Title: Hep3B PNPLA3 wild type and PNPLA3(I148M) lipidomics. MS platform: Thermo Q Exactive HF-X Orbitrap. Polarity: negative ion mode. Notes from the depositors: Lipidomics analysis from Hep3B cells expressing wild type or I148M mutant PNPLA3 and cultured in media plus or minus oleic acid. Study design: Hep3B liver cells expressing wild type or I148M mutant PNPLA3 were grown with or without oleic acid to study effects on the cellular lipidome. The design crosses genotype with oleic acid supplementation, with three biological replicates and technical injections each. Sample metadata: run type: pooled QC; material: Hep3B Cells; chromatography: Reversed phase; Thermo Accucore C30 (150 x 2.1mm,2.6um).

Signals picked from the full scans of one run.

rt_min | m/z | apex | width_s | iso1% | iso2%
12.59 | 214.5024 | 5.2e5 | 10 | - | -
12.61 | 1576.1334 | 5.7e5 | 11 | 106 | 59
12.61 | 772.5939 | 4.4e5 | 5 | - | -
12.63 | 690.5081 | 1.9e6 | 7 | 42 | -
12.65 | 1590.1679 | 6.4e6 | 11 | 93 | 47
12.65 | 937.6112 | 6.6e5 | 7 | 60 | -
12.65 | 1658.1577 | 4.4e5 | 12 | 89 | 44
12.66 | 830.1377 | 4.8e5 | 13 | 81 | -
12.66 | 820.5665 | 4.5e5 | 14 | - | -
12.68 | 830.5923 | 1.6e8 | 16 | 51 | 15
12.68 | 770.5708 | 3.0e6 | 15 | - | -
12.68 | 838.5605 | 1.5e6 | 10 | 51 | 19
12.69 | 1616.1835 | 2.7e6 | 10 | 101 | 55
12.69 | 889.5809 | 1.1e6 | 7 | 50 | -
12.69 | 837.6106 | 5.8e5 | 9 | - | -
12.69 | 823.6605 | 5.2e5 | 10 | - | -
12.71 | 1476.0997 | 1.1e6 | 11 | 88 | -
12.71 | 802.6164 | 5.7e5 | 10 | - | -
12.71 | 831.0367 | 5.1e5 | 15 | - | -
12.71 | 584.5264 | 4.6e5 | 7 | 50 | -
12.72 | 898.5798 | 2.9e6 | 15 | 54 | -
12.72 | 818.5709 | 1.9e6 | 10 | 57 | -
12.72 | 771.5737 | 1.4e6 | 16 | 37 | -
12.72 | 830.1610 | 5.3e5 | 16 | 152 | -
12.74 | 863.5659 | 4.7e6 | 6 | 50 | 15
12.74 | 960.5511 | 3.9e5 | 15 | 56 | -
12.75 | 1434.0524 | 4.5e5 | 6 | 87 | -
12.76 | 716.5241 | 7.4e7 | 9 | 44 | 10
12.76 | 801.6138 | 1.0e6 | 13 | - | -
12.76 | 812.5432 | 9.1e5 | 17 | - | -
12.76 | 748.5282 | 5.6e5 | 10 | - | -
12.78 | 1502.1160 | 2.8e6 | 13 | 93 | 43
12.78 | 880.6074 | 2.0e6 | 20 | 56 | 21
12.78 | 784.5123 | 1.2e6 | 8 | 41 | -
12.78 | 1460.0707 | 1.0e6 | 9 | - | -
12.78 | 900.5855 | 4.2e5 | 16 | - | -
12.79 | 1531.1419 | 5.6e5 | 10 | - | -
12.81 | 901.5810 | 6.1e5 | 8 | 61 | -
12.82 | 1461.0730 | 8.4e5 | 10 | 53 | -
12.82 | 748.4720 | 4.3e5 | 6 | - | -
12.82 | 736.6778 | 4.1e5 | 6 | - | -
12.84 | 1528.1314 | 3.1e6 | 10 | 79 | 40
12.85 | 742.5400 | 1.9e8 | 9 | 46 | 12
12.85 | 1486.0844 | 3.6e6 | 7 | 92 | 44
12.85 | 762.5294 | 7.6e5 | 12 | 53 | -
12.87 | 810.5274 | 4.0e6 | 9 | 55 | -
12.88 | 854.5920 | 1.1e7 | 17 | 55 | -
12.88 | 742.6015 | 8.4e5 | 9 | - | -
12.88 | 872.4982 | 7.8e5 | 10 | - | -
12.88 | 746.5532 | 7.5e5 | 10 | - | -
12.88 | 313.0786 | 6.5e5 | 7 | - | -
12.90 | 1174.2916 | 4.2e6 | 7 | 112 | 64
12.90 | 1173.2905 | 3.4e6 | 9 | - | -
12.90 | 223.0280 | 1.8e6 | 8 | - | -
12.90 | 239.0594 | 1.4e6 | 8 | - | -
12.90 | 795.5650 | 4.6e5 | 17 | - | -
12.91 | 1510.0844 | 1.9e6 | 7 | 102 | 55
12.94 | 1027.8661 | 4.1e6 | 9 | 76 | 26
12.94 | 1552.1321 | 1.6e6 | 11 | 93 | -
12.94 | 814.5607 | 1.4e6 | 24 | 57 | 19
12.94 | 1095.8518 | 6.3e5 | 9 | 93 | -
12.95 | 1560.0997 | 5.4e5 | 11 | - | -
12.95 | 1576.1336 | 4.5e5 | 10 | 93 | 72
12.97 | 766.5399 | 2.9e8 | 8 | 48 | 13
12.97 | 749.5339 | 1.4e6 | 7 | 47 | -
12.97 | 1526.1160 | 1.2e6 | 9 | 95 | -
12.97 | 772.7609 | 8.9e5 | 9 | - | -
12.97 | 896.4975 | 8.5e5 | 10 | - | -
12.98 | 1534.0849 | 7.3e6 | 6 | 100 | 53
12.98 | 834.5274 | 5.7e6 | 10 | 48 | 16
12.98 | 1007.8987 | 1.1e6 | 9 | 71 | 37
12.98 | 1556.0779 | 1.0e6 | 6 | 113 | 57
12.98 | 889.5829 | 9.4e5 | 11 | 60 | -
12.98 | 760.3937 | 8.3e5 | 8 | - | -
12.98 | 581.5268 | 6.4e5 | 20 | - | -
12.98 | 880.5245 | 4.5e5 | 10 | 72 | -
12.98 | 773.7764 | 4.2e5 | 6 | - | -
12.98 | 761.3845 | 3.9e5 | 8 | - | -
13.00 | 788.5452 | 1.6e7 | 13 | 50 | 14
13.00 | 596.5260 | 6.9e5 | 8 | 47 | -
13.00 | 214.4965 | 4.6e5 | 8 | - | -
13.00 | 766.3885 | 4.2e5 | 7 | 78 | -
13.01 | 725.6422 | 8.7e5 | 27 | 50 | -
13.01 | 818.5655 | 7.4e5 | 6 | 66 | -
13.01 | 897.5021 | 6.1e5 | 10 | 40 | -
13.01 | 913.5823 | 4.3e5 | 6 | - | -
13.01 | 766.6679 | 4.1e5 | 7 | - | -
13.02 | 1561.1036 | 4.5e5 | 11 | - | -
13.04 | 584.5257 | 5.8e5 | 7 | 39 | -
13.04 | 915.5954 | 4.3e5 | 8 | - | -
13.05 | 792.5539 | 1.6e7 | 8 | 50 | 14
13.07 | 860.5424 | 4.8e5 | 7 | 59 | -
13.08 | 775.5504 | 3.4e6 | 12 | 59 | 18
13.10 | 856.6056 | 3.3e6 | 39 | - | -
13.21 | 742.5402 | 3.4e7 | 8 | 47 | 12
13.21 | 810.5277 | 1.7e6 | 10 | - | -
13.21 | 730.5402 | 1.2e6 | 12 | 47 | -
13.32 | 889.5819 | 4.6e6 | 6 | 55 | 16
13.33 | 813.5979 | 1.6e6 | 22 | 48 | 12
13.33 | 793.6297 | 6.2e5 | 20 | - | -
13.34 | 797.6037 | 9.5e5 | 25 | - | -
13.34 | 1277.8097 | 5.3e5 | 7 | 76 | 31
13.36 | 774.5452 | 2.5e6 | 8 | - | -
13.36 | 754.5398 | 1.4e6 | 9 | 43 | -
13.43 | 789.6135 | 4.4e5 | 15 | 45 | -
13.45 | 780.5561 | 9.0e5 | 9 | 49 | 13
13.49 | 1124.7315 | 5.6e5 | 8 | 70 | 25
13.51 | 792.5787 | 1.4e6 | 10 | 47 | -
13.57 | 794.5706 | 1.7e6 | 14 | 45 | 15
13.58 | 756.5556 | 2.6e6 | 10 | 46 | 15
13.60 | 792.5571 | 3.1e6 | 7 | 50 | -
13.62 | 768.5557 | 1.9e7 | 9 | 50 | 13
13.62 | 730.5401 | 6.1e6 | 10 | 43 | 12
13.62 | 836.5428 | 1.2e6 | 9 | 47 | -
13.62 | 845.6113 | 1.2e6 | 20 | 27 | 6
13.62 | 700.5292 | 8.6e5 | 11 | 46 | 10
13.62 | 1176.7628 | 6.5e5 | 6 | 63 | 24
13.66 | 818.5933 | 6.3e6 | 24 | 46 | -
13.67 | 844.6080 | 2.1e6 | 22 | - | -
13.67 | 857.6112 | 1.6e6 | 24 | 32 | 6
13.67 | 882.6235 | 9.1e5 | 21 | 57 | 20
13.67 | 726.5453 | 6.1e5 | 10 | 41 | 11
13.69 | 788.5828 | 4.3e5 | 19 | - | -
13.74 | 820.5973 | 9.8e5 | 23 | 44 | -
13.78 | 750.5451 | 3.1e6 | 7 | 48 | 12
13.81 | 888.6249 | 6.0e5 | 8 | 54 | 21
13.83 | 780.5556 | 2.6e6 | 7 | 48 | 17
13.84 | 1247.3094 | 2.1e6 | 8 | 107 | -
13.84 | 1315.2964 | 1.3e6 | 8 | 119 | -
13.84 | 223.0281 | 8.6e5 | 8 | - | -
13.84 | 239.0595 | 6.1e5 | 8 | - | -
13.84 | 1150.7473 | 6.0e5 | 7 | 71 | 29
13.84 | 313.0785 | 4.3e5 | 8 | 23 | 18
13.86 | 610.5418 | 4.0e6 | 7 | 40 | 10
13.87 | 678.5294 | 2.3e6 | 8 | 45 | 11
13.87 | 776.5609 | 5.2e5 | 6 | 48 | -
13.95 | 248.9603 | 4.8e6 | 60 | 5 | -
13.96 | 1235.7994 | 4.8e5 | 6 | 80 | 28
13.98 | 791.6005 | 4.7e5 | 26 | - | -
13.99 | 226.9782 | 5.4e5 | 22 | - | -
14.04 | 790.5972 | 9.6e5 | 26 | - | -
14.06 | 862.5588 | 4.4e5 | 7 | 48 | 17
14.07 | 794.5714 | 7.1e6 | 7 | 52 | 14
14.10 | 844.5874 | 1.0e6 | 7 | 56 | -
14.13 | 768.5557 | 1.3e7 | 7 | 50 | -
14.13 | 836.5427 | 8.5e5 | 7 | 54 | -
14.13 | 891.5972 | 4.5e5 | 7 | 51 | 16
14.19 | 636.5576 | 1.4e6 | 6 | 43 | 10
14.19 | 704.5451 | 1.1e6 | 6 | 47 | 9
14.21 | 829.6448 | 2.9e6 | 12 | 54 | 15
14.22 | 756.5552 | 7.0e5 | 7 | 51 | 13
14.27 | 818.5730 | 4.8e5 | 6 | 72 | -
14.28 | 803.6291 | 3.8e6 | 21 | 51 | 15
14.28 | 820.5867 | 3.6e6 | 7 | 51 | -
14.30 | 800.6271 | 5.1e5 | 8 | 56 | -
14.32 | 718.5398 | 1.9e6 | 8 | 47 | 14
14.34 | 926.6107 | 7.3e5 | 22 | 65 | 26
14.34 | 874.5790 | 4.4e5 | 14 | 47 | -
14.35 | 770.5710 | 2.3e7 | 9 | 49 | 14
14.35 | 806.5924 | 8.7e6 | 16 | 48 | 14
14.35 | 838.5586 | 1.1e6 | 9 | 51 | 15
14.35 | 888.6242 | 6.1e5 | 8 | 53 | 26
14.38 | 858.6234 | 1.6e7 | 17 | 53 | 16
14.38 | 855.6601 | 7.6e6 | 14 | 54 | 16
14.38 | 795.6365 | 4.4e5 | 11 | 48 | -
14.40 | 1558.1773 | 4.7e5 | 10 | 90 | 49
14.41 | 1532.1630 | 6.4e5 | 9 | 103 | 51
14.41 | 1490.1163 | 5.5e5 | 7 | 95 | 55
14.43 | 744.5556 | 6.5e7 | 8 | 45 | 11
14.43 | 812.5429 | 2.8e6 | 8 | 50 | 12
14.43 | 874.5136 | 4.4e5 | 10 | 61 | -
14.44 | 842.5918 | 9.3e5 | 24 | 58 | -
14.44 | 852.6578 | 5.2e5 | 8 | - | -
14.46 | 832.6081 | 3.0e7 | 27 | 52 | 16
14.46 | 609.5578 | 8.8e5 | 20 | 48 | -
14.46 | 776.5598 | 5.3e5 | 6 | - | -
14.46 | 798.6051 | 4.6e5 | 46 | - | -
14.46 | 880.5303 | 4.3e5 | 11 | 46 | 20
14.47 | 820.5868 | 4.4e6 | 8 | 51 | 16
14.47 | 1381.8571 | 1.1e6 | 8 | 85 | 41
14.47 | 782.5711 | 8.0e5 | 8 | 55 | 18
14.52 | 1194.7732 | 1.1e6 | 7 | 67 | 31
14.53 | 900.5952 | 1.6e6 | 31 | 54 | -
14.53 | 793.6295 | 5.8e5 | 44 | - | -
14.58 | 846.6008 | 4.5e5 | 8 | 57 | 16
14.62 | 816.5764 | 6.5e5 | 30 | - | -
14.62 | 677.5453 | 5.9e5 | 20 | - | -
14.64 | 826.6415 | 5.0e5 | 8 | 54 | 16
14.67 | 794.5713 | 4.1e6 | 8 | 52 | 29
14.68 | 829.6449 | 4.0e6 | 17 | 51 | 15
14.68 | 1355.8414 | 8.9e5 | 7 | 76 | 33
14.71 | 1321.3276 | 1.9e6 | 7 | 130 | -
14.71 | 223.0281 | 8.0e5 | 8 | - | -
14.71 | 239.0594 | 5.7e5 | 7 | - | -
14.73 | 1389.3147 | 1.3e6 | 8 | 127 | -
14.89 | 1178.7785 | 4.7e6 | 7 | 68 | 27
14.89 | 1246.7652 | 5.0e5 | 7 | 76 | 27
14.98 | 770.5713 | 3.2e6 | 8 | 50 | -
15.01 | 843.6603 | 2.1e6 | 18 | 55 | 17
15.03 | 802.5766 | 9.4e5 | 8 | 58 | -
